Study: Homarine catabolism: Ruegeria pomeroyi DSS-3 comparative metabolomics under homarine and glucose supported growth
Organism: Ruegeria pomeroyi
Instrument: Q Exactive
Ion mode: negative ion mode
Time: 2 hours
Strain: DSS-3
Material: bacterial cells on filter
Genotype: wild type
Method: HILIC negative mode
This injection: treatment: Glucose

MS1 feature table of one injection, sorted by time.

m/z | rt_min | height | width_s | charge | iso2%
284.2677 | 22.45 | 3.5e4 | 12 | - | -
107.0368 | 22.46 | 6.5e4 | 7 | - | -
196.0622 | 22.46 | 4.9e4 | 28 | - | -
244.0836 | 22.46 | 3.9e4 | 11 | - | -
75.0075 | 22.48 | 3.8e5 | 22 | - | -
95.0602 | 22.48 | 5.5e4 | 22 | - | -
246.9297 | 22.48 | 5.4e4 | 16 | - | -
172.0507 | 22.48 | 5.1e4 | 11 | - | -
196.9353 | 22.48 | 4.2e4 | 6 | - | -
163.0504 | 22.48 | 4.2e4 | 7 | - | -
86.0235 | 22.49 | 4.1e5 | 76 | - | -
246.0995 | 22.49 | 3.8e4 | 12 | - | -
154.9464 | 22.51 | 1.6e5 | 97 | - | -
61.0265 | 22.51 | 5.7e4 | 26 | - | -
96.0442 | 22.51 | 4.0e4 | 8 | - | -
228.0696 | 22.51 | 3.9e4 | 10 | - | -
211.0733 | 22.51 | 3.8e4 | 26 | - | -
88.9868 | 22.51 | 3.5e4 | 7 | - | -
225.0889 | 22.53 | 9.5e4 | 9 | - | -
158.0714 | 22.53 | 8.4e4 | 16 | - | -
183.0669 | 22.53 | 8.1e4 | 31 | - | -
240.0888 | 22.53 | 6.6e4 | 10 | - | -
242.1043 | 22.53 | 6.0e4 | 15 | - | -
215.0683 | 22.53 | 5.3e4 | 10 | - | -
189.0410 | 22.53 | 4.6e4 | 18 | - | -
84.0442 | 22.53 | 4.5e4 | 8 | - | -
218.0679 | 22.53 | 4.3e4 | 15 | - | -
160.0700 | 22.53 | 4.1e4 | 9 | - | -
153.0660 | 22.53 | 4.1e4 | 13 | - | -
83.0319 | 22.53 | 4.0e4 | 7 | - | -
206.0677 | 22.53 | 3.5e4 | 6 | - | -
176.0820 | 22.54 | 7.2e4 | 22 | - | -
178.0725 | 22.54 | 5.8e4 | 8 | - | -
165.0407 | 22.54 | 5.7e4 | 29 | - | -
122.0712 | 22.54 | 5.6e4 | 22 | - | -
61.0084 | 22.54 | 5.4e4 | 19 | - | -
188.0934 | 22.54 | 4.9e4 | 10 | - | -
94.0398 | 22.54 | 4.7e4 | 23 | - | -
154.0248 | 22.54 | 4.3e4 | 9 | - | -
241.0839 | 22.54 | 4.3e4 | 9 | - | -
204.9127 | 22.54 | 4.2e4 | 26 | - | -
126.0661 | 22.54 | 3.8e4 | 9 | - | -
149.0823 | 22.54 | 3.6e4 | 7 | - | -
180.0407 | 22.56 | 5.7e4 | 32 | - | -
172.0700 | 22.56 | 4.8e4 | 7 | - | -
139.0138 | 22.56 | 4.2e4 | 10 | - | -
132.0292 | 22.56 | 3.9e4 | 7 | - | -
125.0709 | 22.56 | 3.7e4 | 10 | - | -
117.0198 | 22.57 | 7.0e4 | 15 | - | -
71.0125 | 22.57 | 6.0e4 | 9 | - | -
185.0462 | 22.57 | 5.8e4 | 28 | - | -
109.0032 | 22.57 | 5.4e4 | 9 | - | -
124.0141 | 22.57 | 4.7e4 | 10 | - | -
102.0184 | 22.57 | 4.4e4 | 11 | - | -
320.8956 | 22.57 | 4.2e4 | 7 | - | -
123.9974 | 22.57 | 3.5e4 | 24 | - | -
214.0804 | 22.59 | 1.1e5 | 57 | - | -
180.9574 | 22.60 | 1.2e5 | 8 | - | -
147.0553 | 22.60 | 4.9e4 | 29 | - | -
117.0909 | 22.62 | 3.9e4 | 14 | - | -
119.0351 | 22.62 | 3.7e4 | 16 | - | -
61.0166 | 22.64 | 1.5e5 | 5 | - | -
226.8112 | 22.64 | 5.8e4 | 51 | - | -
108.0443 | 22.65 | 5.1e4 | 19 | - | -
61.0264 | 22.67 | 5.6e4 | 23 | - | -
122.9664 | 22.70 | 8.8e4 | 122 | - | -
196.9350 | 22.70 | 4.9e4 | 7 | - | -
255.0998 | 22.72 | 4.5e4 | 14 | - | -
166.9565 | 22.73 | 7.8e4 | 46 | - | -
258.9210 | 22.73 | 4.1e4 | 7 | - | -
143.0452 | 22.75 | 5.1e4 | 24 | - | -
226.8145 | 22.75 | 4.7e4 | 23 | - | -
160.9091 | 22.75 | 4.3e4 | 15 | - | -
137.0710 | 22.75 | 4.0e4 | 15 | - | -
246.9297 | 22.76 | 6.8e4 | 37 | - | -
103.0388 | 22.76 | 5.0e4 | 8 | - | -
204.9127 | 22.76 | 3.9e4 | 10 | - | -
143.0704 | 22.78 | 5.7e4 | 15 | - | -
94.0396 | 22.78 | 4.7e4 | 10 | - | -
125.0709 | 22.80 | 4.1e4 | 11 | - | -
139.0502 | 22.81 | 1.5e5 | 32 | - | -
218.0679 | 22.81 | 4.1e4 | 10 | - | -
406.9023 | 22.86 | 6.5e4 | 22 | - | -
94.0286 | 22.88 | 1.6e5 | 35 | - | -
169.0511 | 22.88 | 6.5e4 | 54 | - | -
176.0651 | 22.88 | 4.8e4 | 11 | - | -
181.0724 | 22.88 | 4.3e4 | 14 | - | -
96.9836 | 22.91 | 5.5e4 | 50 | - | -
213.0892 | 22.92 | 3.7e4 | 13 | - | -
146.0459 | 22.92 | 3.5e4 | 8 | - | -
121.0031 | 22.94 | 5.4e4 | 6 | - | -
125.0538 | 22.94 | 3.9e4 | 4 | - | -
118.9409 | 22.95 | 5.2e4 | 98 | - | -
103.0388 | 22.95 | 5.0e4 | 11 | - | -
153.0407 | 22.95 | 4.1e4 | 7 | - | -
209.0676 | 22.95 | 3.8e4 | 29 | - | -
137.0710 | 22.95 | 3.5e4 | 10 | - | -
138.0298 | 22.97 | 1.8e5 | 17 | - | -
164.0569 | 22.97 | 5.5e4 | 24 | - | -
96.0442 | 22.97 | 5.4e4 | 22 | - | -
171.1381 | 22.97 | 5.0e4 | 21 | - | -
121.0589 | 22.97 | 4.0e4 | 17 | - | -
215.0683 | 22.97 | 3.9e4 | 7 | - | -
123.9534 | 22.99 | 3.7e4 | 24 | - | -
61.0040 | 23.00 | 4.5e4 | 17 | - | -
255.1000 | 23.00 | 4.4e4 | 11 | - | -
152.0343 | 23.02 | 5.6e4 | 49 | - | -
190.0808 | 23.02 | 3.5e4 | 9 | - | -
157.0112 | 23.03 | 5.9e4 | 10 | - | -
228.9316 | 23.03 | 5.1e4 | 10 | - | -
178.0726 | 23.03 | 4.4e4 | 22 | - | -
314.8858 | 23.03 | 4.2e4 | 13 | - | -
61.0081 | 23.05 | 9.2e4 | 6 | - | -
406.9020 | 23.05 | 7.1e4 | 7 | - | -
226.8118 | 23.05 | 5.6e4 | 13 | - | -
188.9537 | 23.06 | 7.2e4 | 29 | - | -
80.0241 | 23.06 | 4.7e4 | 14 | - | -
158.9078 | 23.06 | 4.4e4 | 7 | - | -
100.0028 | 23.08 | 1.2e5 | 26 | - | -
188.0822 | 23.08 | 3.8e4 | 7 | - | -
148.9609 | 23.10 | 1.2e5 | 119 | - | -
61.0270 | 23.10 | 5.4e4 | 12 | - | -
242.1046 | 23.10 | 3.9e4 | 15 | - | -
61.0166 | 23.11 | 1.1e5 | 19 | - | -
63.9994 | 23.14 | 7.5e4 | 71 | - | -
190.9180 | 23.14 | 3.9e4 | 9 | - | -
262.9075 | 23.16 | 8.3e4 | 22 | - | -
61.0088 | 23.18 | 8.5e4 | 23 | - | -
76.9901 | 23.18 | 5.9e4 | 29 | - | -
75.9933 | 23.18 | 5.8e4 | 9 | - | -
258.0994 | 23.18 | 4.5e4 | 9 | - | -
148.0619 | 23.18 | 4.2e4 | 5 | - | -
222.9145 | 23.19 | 1.4e5 | 78 | - | -
164.0569 | 23.19 | 6.1e4 | 17 | - | -
61.0258 | 23.19 | 5.7e4 | 11 | - | -
185.0825 | 23.22 | 8.2e4 | 39 | - | -
155.0354 | 23.22 | 6.1e4 | 12 | - | -
139.0614 | 23.22 | 5.8e4 | 29 | - | -
128.0454 | 23.22 | 4.7e4 | 8 | - | -
123.9541 | 23.22 | 4.2e4 | 9 | - | -
140.9645 | 23.24 | 1.1e5 | 63 | - | -
210.0781 | 23.24 | 7.1e4 | 51 | - | -
229.0729 | 23.24 | 5.6e4 | 10 | - | -
121.0284 | 23.25 | 1.1e5 | 28 | - | -
200.0937 | 23.25 | 7.9e4 | 50 | - | -
158.0715 | 23.25 | 6.3e4 | 7 | - | -
213.0876 | 23.25 | 5.4e4 | 7 | - | -
142.0400 | 23.27 | 1.1e5 | 18 | - | -
188.0459 | 23.27 | 9.5e4 | 11 | - | -
156.0558 | 23.27 | 8.9e4 | 27 | - | -
241.0841 | 23.27 | 7.7e4 | 46 | - | -
163.0698 | 23.27 | 7.6e4 | 13 | - | -
208.0722 | 23.27 | 7.4e4 | 9 | - | -
243.0999 | 23.27 | 6.9e4 | 12 | - | -
255.1001 | 23.27 | 5.9e4 | 16 | - | -
237.1244 | 23.27 | 5.3e4 | 6 | - | -
80.0241 | 23.27 | 4.5e4 | 8 | - | -
205.1593 | 23.27 | 4.4e4 | 12 | - | -
108.0321 | 23.27 | 4.2e4 | 6 | - | -
160.0699 | 23.27 | 3.8e4 | 6 | - | -
119.0603 | 23.29 | 1.2e5 | 59 | - | -
152.0820 | 23.29 | 8.4e4 | 9 | - | -
164.9385 | 23.29 | 6.5e4 | 26 | - | -
103.0289 | 23.29 | 6.1e4 | 19 | - | -
118.0035 | 23.29 | 6.0e4 | 15 | - | -
225.0890 | 23.29 | 5.6e4 | 17 | - | -
128.0091 | 23.29 | 5.4e4 | 12 | - | -
174.0300 | 23.29 | 4.8e4 | 10 | - | -
109.0225 | 23.29 | 4.7e4 | 8 | - | -
188.9388 | 23.29 | 4.6e4 | 10 | - | -
148.0619 | 23.30 | 6.0e4 | 9 | - | -
171.0404 | 23.30 | 5.7e4 | 10 | - | -
110.0368 | 23.30 | 5.2e4 | 9 | - | -
112.0392 | 23.32 | 1.9e5 | 24 | - | -
157.0112 | 23.32 | 6.4e4 | 16 | - | -
154.9589 | 23.32 | 6.2e4 | 48 | - | -
176.0650 | 23.33 | 8.0e4 | 14 | - | -
128.0342 | 23.35 | 2.6e5 | 52 | - | -
137.0709 | 23.35 | 6.5e4 | 10 | - | -
136.0393 | 23.35 | 6.2e4 | 8 | - | -
122.0712 | 23.35 | 6.0e4 | 10 | - | -
113.0232 | 23.35 | 5.6e4 | 10 | - | -
132.0291 | 23.35 | 5.3e4 | 5 | - | -
215.0935 | 23.35 | 5.0e4 | 26 | - | -
227.0574 | 23.35 | 4.3e4 | 9 | - | -
229.0840 | 23.37 | 6.6e4 | 22 | - | -
115.0033 | 23.37 | 5.4e4 | 32 | - | -
90.0184 | 23.37 | 5.3e4 | 6 | - | -
99.0075 | 23.38 | 6.5e4 | 34 | - | -
103.0388 | 23.38 | 6.0e4 | 10 | - | -
129.0294 | 23.40 | 2.0e5 | 18 | - | -
84.0442 | 23.40 | 5.8e4 | 8 | - | -
75.9934 | 23.40 | 5.7e4 | 8 | - | -
151.0140 | 23.40 | 5.6e4 | 11 | - | -
80.0114 | 23.40 | 5.1e4 | 10 | - | -
116.9274 | 23.41 | 1.1e5 | 40 | - | -
250.9476 | 23.41 | 9.7e4 | 44 | - | -
210.0782 | 23.41 | 6.4e4 | 9 | - | -
94.0034 | 23.43 | 3.7e5 | 15 | - | -
214.0804 | 23.43 | 1.4e5 | 11 | - | -
256.8903 | 23.43 | 7.4e4 | 34 | - | -
236.0786 | 23.43 | 5.4e4 | 9 | - | -
118.0079 | 23.44 | 6.7e4 | 40 | - | -
82.9597 | 23.44 | 5.5e4 | 9 | - | -
133.0590 | 23.46 | 1.5e5 | 41 | - | -
98.0428 | 23.46 | 6.4e4 | 10 | - | -
119.0433 | 23.46 | 5.6e4 | 4 | - | -
115.0137 | 23.48 | 2.4e5 | 14 | - | -
184.0621 | 23.48 | 1.6e5 | 31 | - | -
198.0779 | 23.48 | 1.3e5 | 49 | - | -
201.0412 | 23.48 | 7.6e4 | 7 | - | -
218.1041 | 23.48 | 5.3e4 | 12 | - | -
173.0824 | 23.49 | 1.5e5 | 42 | - | -
213.0736 | 23.49 | 1.4e5 | 22 | - | -
146.0543 | 23.49 | 1.3e5 | 76 | - | -
164.0569 | 23.49 | 1.2e5 | 47 | - | -
226.0731 | 23.49 | 1.1e5 | 40 | - | -
184.0720 | 23.49 | 7.4e4 | 10 | - | -
226.8116 | 23.49 | 6.7e4 | 27 | - | -
171.0668 | 23.51 | 3.8e5 | 79 | - | -
229.0728 | 23.51 | 8.4e4 | 6 | - | -
112.0267 | 23.51 | 7.5e4 | 9 | - | -
152.0344 | 23.51 | 7.0e4 | 19 | - | -
167.0647 | 23.51 | 6.2e4 | 25 | - | -
228.0696 | 23.51 | 5.6e4 | 31 | - | -
186.0778 | 23.52 | 2.2e5 | 133 | - | -
216.0886 | 23.52 | 2.0e5 | 28 | - | -
248.0787 | 23.52 | 1.0e5 | 20 | - | -
124.0024 | 23.52 | 8.2e4 | 14 | - | -
131.0444 | 23.52 | 7.9e4 | 24 | - | -
210.0520 | 23.52 | 6.9e4 | 16 | - | -
186.0511 | 23.52 | 6.8e4 | 11 | - | -
61.0260 | 23.52 | 6.6e4 | 12 | - | -
149.0710 | 23.52 | 5.2e4 | 5 | - | -
155.0353 | 23.52 | 4.5e4 | 10 | - | -
257.0792 | 23.52 | 4.2e4 | 9 | - | -
172.9695 | 23.54 | 1.1e5 | 80 | - | -
176.0821 | 23.54 | 1.0e5 | 67 | - | -
174.0777 | 23.54 | 8.5e4 | 55 | - | -
229.0842 | 23.54 | 8.0e4 | 9 | - | -
160.0700 | 23.54 | 6.3e4 | 12 | - | -
192.0520 | 23.54 | 5.5e4 | 7 | - | -
165.0492 | 23.55 | 7.5e4 | 15 | - | -
255.1000 | 23.55 | 7.1e4 | 8 | - | -
158.9078 | 23.55 | 6.1e4 | 13 | - | -
181.0610 | 23.55 | 5.7e4 | 5 | - | -
146.0459 | 23.55 | 5.7e4 | 11 | - | -
135.0301 | 23.57 | 3.0e5 | 24 | - | -
234.0994 | 23.57 | 8.8e4 | 48 | - | -
215.0682 | 23.57 | 6.1e4 | 27 | - | -
85.0031 | 23.58 | 3.9e5 | 15 | - | -
61.0006 | 23.58 | 3.1e5 | 73 | - | -
97.0031 | 23.58 | 2.4e5 | 18 | - | -
61.0167 | 23.58 | 2.0e5 | 10 | - | -
228.0887 | 23.58 | 1.8e5 | 26 | - | -
164.0821 | 23.58 | 1.5e5 | 75 | - | -
230.1044 | 23.58 | 1.2e5 | 31 | - | -
122.0712 | 23.58 | 1.2e5 | 9 | - | -
162.0776 | 23.58 | 1.1e5 | 38 | - | -
262.0945 | 23.58 | 1.0e5 | 13 | - | -
243.0998 | 23.58 | 9.9e4 | 18 | - | -
204.0521 | 23.58 | 8.7e4 | 35 | - | -
258.0996 | 23.58 | 8.5e4 | 12 | - | -
119.0477 | 23.58 | 7.3e4 | 8 | - | -
95.0602 | 23.58 | 7.1e4 | 42 | - | -
197.0675 | 23.58 | 6.6e4 | 15 | - | -
100.0221 | 23.58 | 6.4e4 | 7 | - | -
93.0333 | 23.60 | 2.6e5 | 64 | - | -
216.0521 | 23.60 | 7.5e4 | 12 | - | -
259.0948 | 23.60 | 7.0e4 | 8 | - | -
117.0289 | 23.60 | 6.1e4 | 9 | - | -
70.0286 | 23.60 | 6.0e4 | 9 | - | -
145.0398 | 23.63 | 8.3e4 | 53 | - | -
227.0684 | 23.63 | 6.7e4 | 9 | - | -
166.9566 | 23.63 | 6.0e4 | 10 | - | -
161.0824 | 23.66 | 1.1e5 | 99 | - | -
226.8092 | 23.66 | 9.0e4 | 15 | - | -
63.9994 | 23.66 | 8.5e4 | 21 | - | -
175.0254 | 23.68 | 9.2e4 | 14 | - | -
121.0281 | 23.68 | 8.6e4 | 21 | - | -
142.0500 | 23.68 | 6.1e4 | 16 | - | -
68.0241 | 23.70 | 6.3e4 | 19 | - | -
91.0208 | 23.71 | 1.6e5 | 238 | - | -
214.0788 | 23.71 | 8.5e4 | 22 | - | -
82.0160 | 23.71 | 8.2e4 | 9 | - | -
99.0551 | 23.73 | 1.6e5 | 22 | - | -
78.9578 | 23.73 | 1.3e5 | 59 | - | -
84.0442 | 23.73 | 8.0e4 | 30 | - | -
271.0949 | 23.73 | 7.8e4 | 17 | - | -
211.0830 | 23.73 | 7.0e4 | 20 | - | -
199.0730 | 23.74 | 6.9e4 | 12 | - | -
184.0621 | 23.76 | 1.3e5 | 22 | - | -
328.9251 | 23.76 | 1.0e5 | 37 | - | -
61.0088 | 23.76 | 7.0e4 | 7 | - | -
231.0884 | 23.76 | 7.0e4 | 43 | - | -
202.0617 | 23.76 | 5.9e4 | 6 | - | -
118.0135 | 23.76 | 5.3e4 | 9 | - | -
112.0028 | 23.79 | 3.4e5 | 28 | - | -
245.0793 | 23.79 | 7.0e4 | 7 | - | -
200.0935 | 23.81 | 6.4e4 | 10 | - | -
121.0589 | 23.81 | 5.9e4 | 8 | - | -
101.9820 | 23.81 | 5.5e4 | 10 | - | -
201.0411 | 23.82 | 6.8e4 | 22 | - | -
149.0823 | 23.82 | 6.7e4 | 7 | - | -
64.0181 | 23.82 | 6.6e4 | 10 | - | -
142.0136 | 23.82 | 5.9e4 | 12 | - | -
162.0411 | 23.82 | 5.6e4 | 8 | - | -
74.9925 | 23.84 | 3.3e5 | 78 | - | -
204.0886 | 23.84 | 1.3e5 | 56 | - | -
178.0727 | 23.84 | 9.5e4 | 98 | - | -
239.0784 | 23.84 | 7.6e4 | 10 | - | -
274.0945 | 23.84 | 7.2e4 | 9 | - | -
136.0393 | 23.84 | 6.8e4 | 6 | - | -
106.0160 | 23.85 | 1.0e5 | 27 | - | -
155.0353 | 23.85 | 6.1e4 | 6 | - | -
170.0464 | 23.87 | 6.8e4 | 7 | - | -
229.0841 | 23.87 | 6.5e4 | 10 | - | -
81.0082 | 23.89 | 7.6e4 | 16 | - | -
98.0429 | 23.89 | 6.8e4 | 18 | - | -
151.0333 | 23.89 | 5.8e4 | 17 | - | -
61.0167 | 23.90 | 2.4e5 | 9 | - | -
226.8107 | 23.90 | 1.1e5 | 12 | - | -
245.0678 | 23.90 | 6.5e4 | 11 | - | -
197.0566 | 23.90 | 5.8e4 | 11 | - | -
82.9597 | 23.90 | 5.7e4 | 7 | - | -
73.0283 | 23.92 | 2.4e5 | 98 | - | -
61.0359 | 23.92 | 1.5e5 | 39 | - | -
188.0459 | 23.92 | 1.4e5 | 35 | - | -
161.0348 | 23.92 | 8.2e4 | 46 | - | -
125.0457 | 23.92 | 7.5e4 | 23 | - | -
151.0378 | 23.92 | 6.4e4 | 17 | - | -
204.0408 | 23.92 | 5.2e4 | 5 | - | -
118.0035 | 23.93 | 1.2e5 | 43 | - | -
156.0558 | 23.93 | 9.5e4 | 19 | - | -
260.0789 | 23.93 | 8.9e4 | 28 | - | -
185.0823 | 23.93 | 8.2e4 | 14 | - | -
94.0115 | 23.93 | 6.2e4 | 8 | - | -
229.0728 | 23.95 | 1.2e5 | 13 | - | -
155.0565 | 23.95 | 6.9e4 | 11 | - | -
190.0809 | 23.95 | 6.1e4 | 11 | - | -
196.0623 | 23.95 | 5.9e4 | 9 | - | -
135.0382 | 23.97 | 1.3e5 | 21 | - | -
180.9574 | 23.97 | 8.9e4 | 26 | - | -
250.9476 | 23.97 | 8.4e4 | 4 | - | -
130.0499 | 23.97 | 8.3e4 | 33 | - | -
264.0739 | 23.97 | 7.0e4 | 6 | - | -
135.0429 | 23.97 | 6.9e4 | 7 | - | -
226.8083 | 24.00 | 8.7e4 | 28 | - | -
247.0836 | 24.00 | 7.6e4 | 7 | - | -
216.0522 | 24.00 | 7.5e4 | 25 | - | -
124.0267 | 24.00 | 7.1e4 | 11 | - | -
214.0804 | 24.01 | 1.1e5 | 24 | - | -
163.0697 | 24.01 | 6.8e4 | 10 | - | -
150.0493 | 24.01 | 5.9e4 | 13 | - | -
177.0297 | 24.01 | 5.5e4 | 8 | - | -
230.1043 | 24.03 | 8.1e4 | 19 | - | -
171.1381 | 24.03 | 6.4e4 | 7 | - | -
251.0787 | 24.03 | 6.2e4 | 13 | - | -
61.0017 | 24.04 | 2.0e5 | 6 | - | -
145.0245 | 24.04 | 8.3e4 | 23 | - | -
181.0610 | 24.04 | 7.4e4 | 20 | - | -
149.0824 | 24.04 | 6.8e4 | 8 | - | -
224.0673 | 24.04 | 6.3e4 | 9 | - | -
107.0602 | 24.04 | 6.1e4 | 22 | - | -
137.0457 | 24.06 | 3.9e5 | 40 | - | -
123.0301 | 24.06 | 2.3e5 | 67 | - | -
113.0232 | 24.06 | 8.8e4 | 11 | - | -
140.0537 | 24.06 | 7.6e4 | 7 | - | -
94.0398 | 24.07 | 1.8e5 | 82 | - | -
103.0289 | 24.07 | 8.4e4 | 35 | - | -
162.0412 | 24.07 | 8.1e4 | 14 | - | -
181.0247 | 24.07 | 6.8e4 | 9 | - | -
180.0600 | 24.07 | 6.0e4 | 10 | - | -
132.0193 | 24.09 | 3.0e5 | 74 | - | -
61.0089 | 24.09 | 1.2e5 | 5 | - | -
117.0446 | 24.09 | 1.1e5 | 64 | - | -
231.0883 | 24.09 | 8.7e4 | 29 | - | -
259.0951 | 24.09 | 7.6e4 | 6 | - | -
234.0629 | 24.09 | 7.3e4 | 46 | - | -
68.0241 | 24.09 | 6.4e4 | 6 | - | -
192.0601 | 24.09 | 6.0e4 | 9 | - | -
115.9977 | 24.09 | 5.8e4 | 9 | - | -
89.0133 | 24.11 | 3.0e5 | 42 | - | -
123.9589 | 24.11 | 5.6e4 | 9 | - | -
78.9578 | 24.12 | 7.5e4 | 8 | - | -
157.0112 | 24.12 | 7.3e4 | 9 | - | -
156.9075 | 24.12 | 6.8e4 | 19 | - | -
141.0005 | 24.14 | 1.0e5 | 91 | - | -
73.0395 | 24.14 | 8.5e4 | 17 | - | -
122.0713 | 24.14 | 7.4e4 | 9 | - | -
211.0622 | 24.14 | 6.9e4 | 14 | - | -
140.9646 | 24.14 | 5.7e4 | 7 | - | -
275.0900 | 24.14 | 5.5e4 | 12 | - | -
158.0562 | 24.14 | 5.2e4 | 9 | - | -
61.0165 | 24.15 | 1.8e5 | 9 | - | -
67.0006 | 24.15 | 1.0e5 | 51 | - | -
222.0628 | 24.15 | 8.8e4 | 21 | - | -
229.0840 | 24.15 | 6.9e4 | 14 | - | -
104.0242 | 24.17 | 3.2e5 | 95 | - | -
71.0238 | 24.17 | 1.4e5 | 18 | - | -
